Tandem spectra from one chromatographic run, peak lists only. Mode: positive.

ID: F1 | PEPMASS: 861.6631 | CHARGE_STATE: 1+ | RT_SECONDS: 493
|Ion m/z|INTENSITY|
|-----|-----|
|365.2686|100|
|383.2810|37|
|401.2903|28|
|279.2343|28|
|843.6580|26|
|627.4819|25|
|581.4428|24|
|645.4987|24|
|121.0997|20|
|825.6338|19|
|609.4652|15|
|187.1452|12|
|861.6605|12|
|617.4614|12|
|347.2589|12|
|366.2787|12|
|181.1189|11|
|799.3799|10|
|555.2682|10|
|845.1830|9|
|261.2210|8|
|628.0864|8|
|573.4624|7|
|237.2261|6|
|147.1706|6|
|567.2122|5|
|628.4727|5|
|541.4512|5|
END

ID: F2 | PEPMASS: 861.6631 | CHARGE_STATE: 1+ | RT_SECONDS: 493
|Ion m/z|INTENSITY|
|-----|-----|
|365.2677|100|
|383.2774|45|
|261.2211|40|
|123.1157|39|
|181.1240|39|
|279.2323|37|
|153.0906|33|
|139.1448|31|
|69.0686|23|
|129.0553|23|
|125.1334|18|
|179.1799|17|
|203.1815|16|
|313.2337|16|
|173.0796|16|
|159.1159|15|
|109.1005|15|
|81.0714|15|
|347.2535|13|
|174.0814|13|
|275.0745|12|
|389.2174|12|
|599.4470|12|
|219.2061|12|
|387.2425|11|
|163.1107|11|
|199.1625|10|
|169.1239|9|
END

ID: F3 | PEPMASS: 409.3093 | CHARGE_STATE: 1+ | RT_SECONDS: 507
|Ion m/z|INTENSITY|
|-----|-----|
|409.3105|100|
|267.1734|23|
|186.2204|16|
|269.1904|3|
|391.2939|3|
|213.1268|2|
|321.2209|2|
|141.1263|1|
|125.1323|1|
|309.2263|1|
|145.1024|1|
|249.1640|1|
|97.1004|1|
|285.1858|1|
|107.0845|1|
|43.0526|1|
|95.0843|1|
|227.1469|1|
|188.2292|1|
|123.1154|1|
|69.0684|1|
|105.0697|1|
|102.0905|1|
|121.0679|1|
|268.1762|1|
|71.0493|1|
|265.1629|1|
|177.1639|1|
END

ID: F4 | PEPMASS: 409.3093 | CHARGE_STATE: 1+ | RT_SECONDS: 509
|Ion m/z|INTENSITY|
|-----|-----|
|409.3102|100|
|186.2210|33|
|267.1734|21|
|391.3013|8|
|213.1246|4|
|321.2191|3|
|141.1285|2|
|269.1908|2|
|265.1628|2|
|392.3400|2|
|325.2513|2|
|185.1361|2|
|252.1495|1|
|370.6690|1|
|285.1799|1|
|121.0645|1|
|97.1000|1|
|97.0625|1|
|143.0861|1|
|176.0202|1|
|183.1150|1|
|188.2255|1|
|191.1045|1|
|71.0854|1|
|363.3145|1|
|295.2032|1|
|263.2356|1|
|239.1776|1|
END

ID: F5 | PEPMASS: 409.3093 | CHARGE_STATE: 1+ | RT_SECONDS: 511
|Ion m/z|INTENSITY|
|-----|-----|
|409.3085|100|
|186.2211|78|
|267.1746|15|
|187.2260|10|
|391.3003|10|
|381.3106|6|
|225.1630|5|
|229.1597|5|
|69.0709|5|
|321.2193|5|
|285.1857|4|
|43.0540|4|
|295.2021|4|
|60.0433|4|
|227.1415|4|
|188.2248|4|
|213.1274|3|
|239.1836|3|
|268.1766|3|
|131.0825|3|
|368.1206|3|
|145.0981|3|
|195.1147|2|
|102.0908|2|
|71.0499|2|
|239.1410|2|
|169.1013|2|
|391.3548|2|
END

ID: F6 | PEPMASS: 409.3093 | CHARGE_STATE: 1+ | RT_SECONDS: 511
|Ion m/z|INTENSITY|
|-----|-----|
|186.2215|100|
|409.3096|29|
|267.1744|16|
|213.1277|11|
|69.0686|9|
|391.3002|7|
|187.2220|6|
|211.1453|5|
|163.1457|5|
|83.0860|5|
|291.2105|4|
|55.0525|4|
|266.1655|3|
|171.1154|3|
|333.2592|3|
|43.0540|3|
|159.1140|3|
|239.1418|3|
|193.0971|3|
|171.0801|3|
|309.2174|3|
|149.1308|3|
|99.0785|3|
|123.0808|3|
|102.0904|2|
|321.2196|2|
|180.0923|2|
|199.1081|2|
END

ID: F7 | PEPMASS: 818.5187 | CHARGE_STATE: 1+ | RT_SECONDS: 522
|Ion m/z|INTENSITY|
|-----|-----|
|307.1537|100|
|379.3361|72|
|512.3732|17|
|818.5161|6|
|289.1403|2|
|308.1572|2|
END

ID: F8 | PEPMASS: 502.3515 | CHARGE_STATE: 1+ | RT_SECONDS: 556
|Ion m/z|INTENSITY|
|-----|-----|
|427.3171|100|
|393.3072|83|
|502.3557|82|
|76.0376|79|
|46.0643|51|
|163.1487|41|
|185.1328|40|
|171.1161|39|
|484.3326|38|
|77.0351|35|
|123.1151|32|
|365.2824|31|
|468.3449|31|
|159.1181|27|
|424.3207|22|
|133.1003|21|
|409.3044|20|
|367.2867|20|
|365.3284|19|
|273.1575|17|
|93.0691|16|
|285.1791|13|
|109.8848|11|
|378.2231|9|
|186.2241|8|
|121.1037|7|
|283.2453|7|
END

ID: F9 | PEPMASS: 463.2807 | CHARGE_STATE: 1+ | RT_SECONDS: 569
|Ion m/z|INTENSITY|
|-----|-----|
|355.2244|100|
|463.2787|61|
|131.0473|21|
END

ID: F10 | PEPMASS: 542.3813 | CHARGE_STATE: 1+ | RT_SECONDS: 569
|Ion m/z|INTENSITY|
|-----|-----|
|102.0908|100|
|60.0438|79|
|101.0699|33|
|409.3097|19|
|542.3811|13|
|285.1801|6|
|67.0525|5|
|502.3440|3|
|501.3261|3|
END

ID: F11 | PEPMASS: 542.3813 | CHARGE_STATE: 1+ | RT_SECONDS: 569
|Ion m/z|INTENSITY|
|-----|-----|
|60.0435|100|
|102.0910|51|
|101.0698|15|
|83.0831|7|
|525.1628|5|
|409.3008|5|
|449.2969|5|
|333.2346|4|
|285.2209|3|
|69.0683|3|
|524.3392|3|
END

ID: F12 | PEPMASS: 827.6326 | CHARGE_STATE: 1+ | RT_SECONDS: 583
|Ion m/z|INTENSITY|
|-----|-----|
|102.0909|100|
|60.0437|56|
|708.5375|44|
|726.5477|36|
|827.6318|12|
|101.0699|11|
|709.5414|7|
|727.5502|5|
|546.4829|4|
|564.4946|3|
|528.4713|3|
|102.1114|2|
END

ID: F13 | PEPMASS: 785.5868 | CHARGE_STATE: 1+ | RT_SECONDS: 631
|Ion m/z|INTENSITY|
|-----|-----|
|785.5864|100|
|184.0728|67|
|185.0759|12|
|313.2727|4|
|600.5004|3|
|86.0954|2|
|337.2766|2|
|575.4908|2|
END

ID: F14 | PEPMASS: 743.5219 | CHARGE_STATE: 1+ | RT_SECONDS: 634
|Ion m/z|INTENSITY|
|-----|-----|
|743.5189|100|
|602.5187|27|
|349.1949|26|
|603.5250|7|
|601.5228|7|
|614.5104|2|
|349.2842|1|
|350.2087|1|
|480.3322|1|
END

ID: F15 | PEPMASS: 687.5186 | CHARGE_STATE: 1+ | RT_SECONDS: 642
|Ion m/z|INTENSITY|
|-----|-----|
|102.0906|100|
|60.0433|56|
|101.0699|47|
|687.5163|36|
|628.4802|4|
|586.4506|2|
END

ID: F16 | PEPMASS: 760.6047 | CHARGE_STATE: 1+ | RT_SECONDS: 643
|Ion m/z|INTENSITY|
|-----|-----|
|760.6005|100|
|575.5028|23|
|184.0732|8|
|101.0697|5|
|549.4835|1|
|756.3552|1|
|756.8972|1|
|758.6925|1|
END

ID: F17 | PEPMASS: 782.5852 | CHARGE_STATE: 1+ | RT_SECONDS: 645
|Ion m/z|INTENSITY|
|-----|-----|
|695.5203|100|
|184.0732|89|
|708.5521|28|
|60.0432|27|
|207.9980|24|
|415.2812|17|
|101.0705|15|
|86.0954|13|
|696.5168|10|
|782.5934|9|
|120.9667|7|
|303.2231|5|
|85.1019|5|
|102.0904|5|
|113.0574|5|
|666.5100|5|
|393.2979|5|
|97.1002|5|
|497.2067|5|
|313.2658|4|
|597.4855|4|
|142.1204|4|
|72.0820|4|
|126.0548|4|
|124.9957|4|
|723.5927|4|
|373.2729|4|
|109.1002|3|
END

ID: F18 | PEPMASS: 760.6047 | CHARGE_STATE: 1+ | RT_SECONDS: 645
|Ion m/z|INTENSITY|
|-----|-----|
|760.6080|100|
|184.0719|12|
|575.5029|11|
|498.3732|2|
|83.0509|1|
|576.5035|1|
|534.8698|1|
|184.2383|1|
|480.2667|1|
END

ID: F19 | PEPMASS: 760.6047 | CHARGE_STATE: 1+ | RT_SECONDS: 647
|Ion m/z|INTENSITY|
|-----|-----|
|760.6082|100|
|575.5026|31|
|184.0744|13|
|576.5071|4|
|498.3798|3|
|480.3712|2|
|498.8128|2|
|151.1494|1|
|81.0696|1|
|350.2669|1|
|697.4664|1|
|725.5463|1|
|531.3751|1|
|655.3649|1|
|575.6568|1|
END

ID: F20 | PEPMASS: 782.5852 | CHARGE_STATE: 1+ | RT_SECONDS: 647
|Ion m/z|INTENSITY|
|-----|-----|
|782.5875|100|
|184.0738|13|
|695.5200|7|
|60.0438|6|
|207.9966|6|
|102.0911|3|
|101.0682|2|
|575.4910|2|
|110.0225|2|
|277.1764|1|
|778.8672|1|
|617.6190|1|
|708.5638|1|
|417.3009|1|
|504.4719|1|
|723.5275|1|
|440.8315|1|
|415.2707|1|
END

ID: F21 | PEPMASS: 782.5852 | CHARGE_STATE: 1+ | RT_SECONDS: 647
|Ion m/z|INTENSITY|
|-----|-----|
|695.5220|100|
|184.0736|29|
|708.5542|19|
|207.9975|17|
|415.2815|11|
|102.0903|6|
|60.0807|6|
|60.0435|6|
|696.5266|6|
|156.1338|6|
|782.5847|6|
|57.0682|5|
|502.3590|4|
|86.0967|4|
|393.3047|3|
|443.2586|3|
|100.1127|3|
|577.5074|3|
|146.9858|3|
|723.5130|3|
|125.0942|3|
|343.2582|3|
|191.1801|3|
|439.2219|2|
|698.6444|2|
|458.3604|2|
|154.1225|2|
END

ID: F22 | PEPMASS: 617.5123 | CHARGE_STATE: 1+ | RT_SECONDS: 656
|Ion m/z|INTENSITY|
|-----|-----|
|617.5133|100|
|97.1006|14|
|599.5040|13|
|123.1190|8|
|525.4635|7|
|261.2187|6|
|109.1002|5|
|83.0862|5|
|197.1570|5|
|533.4205|5|
|337.2782|4|
|107.0844|4|
|363.2839|4|
|241.1816|4|
|165.1607|4|
|547.4440|4|
|379.3196|3|
|75.0452|3|
|497.4664|3|
|487.3748|3|
|339.2909|3|
|463.4131|3|
|543.4805|3|
|95.0870|3|
|245.2241|3|
|431.3156|3|
|429.3760|2|
|314.2789|2|
END

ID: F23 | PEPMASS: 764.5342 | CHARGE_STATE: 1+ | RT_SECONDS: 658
|Ion m/z|INTENSITY|
|-----|-----|
|102.0907|100|
|60.0436|54|
|764.5330|49|
|101.0703|48|
|59.0590|5|
END

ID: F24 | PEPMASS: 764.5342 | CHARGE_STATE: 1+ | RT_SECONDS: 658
|Ion m/z|INTENSITY|
|-----|-----|
|102.0907|100|
|60.0436|88|
|101.0704|59|
|59.0598|3|
END

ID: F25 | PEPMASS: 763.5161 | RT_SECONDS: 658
|Ion m/z|INTENSITY|
|-----|-----|
|101.0703|100|
|763.5183|26|
|102.0905|13|
|60.0434|9|
END

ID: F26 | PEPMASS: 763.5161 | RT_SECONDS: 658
|Ion m/z|INTENSITY|
|-----|-----|
|101.0704|100|
|60.0437|31|
|59.0595|24|
|102.0907|6|
END

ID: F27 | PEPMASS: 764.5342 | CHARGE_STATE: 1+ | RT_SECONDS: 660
|Ion m/z|INTENSITY|
|-----|-----|
|102.0913|100|
|764.5364|47|
|60.0438|42|
|101.0703|24|
END

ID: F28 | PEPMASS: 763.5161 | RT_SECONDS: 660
|Ion m/z|INTENSITY|
|-----|-----|
|101.0705|100|
|763.5167|29|
|102.0909|21|
|60.0436|8|
|59.0598|3|
END

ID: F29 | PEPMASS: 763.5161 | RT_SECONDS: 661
|Ion m/z|INTENSITY|
|-----|-----|
|101.0707|100|
|60.0437|15|
|102.0909|13|
|59.0594|6|
END

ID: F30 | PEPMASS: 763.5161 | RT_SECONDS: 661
|Ion m/z|INTENSITY|
|-----|-----|
|101.0704|100|
|60.0437|38|
|59.0596|21|
|102.0908|6|
END

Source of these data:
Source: Penicillium atrosanguineum
Mass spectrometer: 6545 Q-TOF LC/MS
Preparation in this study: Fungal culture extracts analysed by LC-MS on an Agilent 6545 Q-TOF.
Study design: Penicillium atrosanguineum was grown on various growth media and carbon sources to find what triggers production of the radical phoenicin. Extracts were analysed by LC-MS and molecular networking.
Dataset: Phoenicin switch: Penicillium atrosanguineum on various growth media
Repository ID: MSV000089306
